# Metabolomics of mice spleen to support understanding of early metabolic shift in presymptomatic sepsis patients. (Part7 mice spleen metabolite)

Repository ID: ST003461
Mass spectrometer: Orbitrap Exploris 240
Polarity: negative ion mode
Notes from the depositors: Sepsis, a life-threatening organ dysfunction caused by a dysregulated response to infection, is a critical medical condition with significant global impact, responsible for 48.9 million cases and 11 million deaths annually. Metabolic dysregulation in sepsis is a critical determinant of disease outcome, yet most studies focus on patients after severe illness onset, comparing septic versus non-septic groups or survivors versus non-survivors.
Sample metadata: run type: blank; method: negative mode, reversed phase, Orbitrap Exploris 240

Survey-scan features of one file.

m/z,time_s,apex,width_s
162.839,15,1.4e5,54
229.874,15,2.3e5,58
198.936,18,9.3e5,50
344.866,18,1.7e5,45
170.941,19,2.8e5,48
196.941,19,1.1e5,47
154.947,21,1.5e5,46
334.838,21,1.1e5,39
125.873,22,1.0e6,10
461.795,23,1.2e5,46
135.902,26,1.7e6,12
125.873,27,1.1e6,4
463.794,28,1.2e5,48
116.928,33,1.9e5,9
221.842,36,1.1e5,50
219.845,39,1.9e5,48
102.949,40,2.9e5,5
125.873,41,1.7e6,17
137.899,41,7.0e5,48
207.837,41,6.4e5,36
100.934,41,5.9e5,3
116.929,41,2.6e5,29
187.874,41,2.6e5,42
144.923,41,1.8e5,3
85.946,41,1.3e5,3
143.884,41,1.2e5,42
119.907,41,1.1e5,3
102.949,43,3.2e5,6
236.930,44,1.1e5,48
112.986,50,5.6e5,39
125.873,52,1.6e6,9
197.902,52,6.8e5,43
235.926,52,2.2e6,58
135.902,52,2.0e6,9
207.931,52,9.0e5,47
163.941,52,2.6e5,46
199.899,52,2.3e5,44
153.913,52,2.0e5,44
233.931,52,1.5e5,64
133.907,52,1.3e5,47
225.897,56,2.3e6,43
215.869,56,2.0e6,41
135.902,56,1.9e6,5
125.873,56,1.6e6,7
217.866,56,1.3e6,41
127.870,56,1.1e6,41
205.840,56,5.8e5,36
163.847,56,2.4e5,36
161.850,56,2.2e5,37
209.834,56,1.9e5,36
123.902,56,1.9e5,43
189.871,56,1.7e5,43
223.902,56,1.6e5,41
238.875,56,1.2e5,36
123.878,56,1.1e5,36
362.875,58,1.2e5,10
102.949,59,3.1e5,6
178.978,60,3.8e7,4
206.973,60,2.9e7,4
134.988,60,3.8e6,4
150.983,60,1.2e6,4
162.983,60,9.9e5,4
246.965,60,7.2e5,4
202.079,60,6.2e5,4
274.960,60,2.9e5,4
176.979,60,2.7e5,4
266.952,60,2.5e5,2
294.947,60,2.5e5,2
222.985,60,2.2e5,3
192.993,60,2.2e5,4
106.993,60,2.1e5,4
90.998,60,1.9e5,4
238.957,60,1.8e5,2
191.955,60,1.3e5,3
278.903,60,1.3e5,3
196.944,60,1.3e5,2
174.956,61,1.8e6,3
256.955,61,8.4e5,5
149.937,61,5.0e5,3
146.961,61,3.9e5,3
146.923,61,3.8e5,4
147.921,61,3.4e5,3
210.950,61,3.3e5,5
228.960,61,2.8e5,6
102.934,61,2.5e5,4
193.927,61,1.7e5,3
103.931,61,1.4e5,2
148.919,61,1.2e5,4
323.885,61,1.1e5,2
339.857,61,1.1e5,3
182.955,61,1.0e5,5
180.973,62,2.2e6,4
152.979,62,3.9e5,4
136.984,62,1.8e5,4
229.874,63,1.7e5,3
102.949,64,2.9e5,8
112.986,65,1.6e6,4
155.874,65,1.3e6,3
157.872,65,1.0e6,3
134.865,65,9.8e5,4
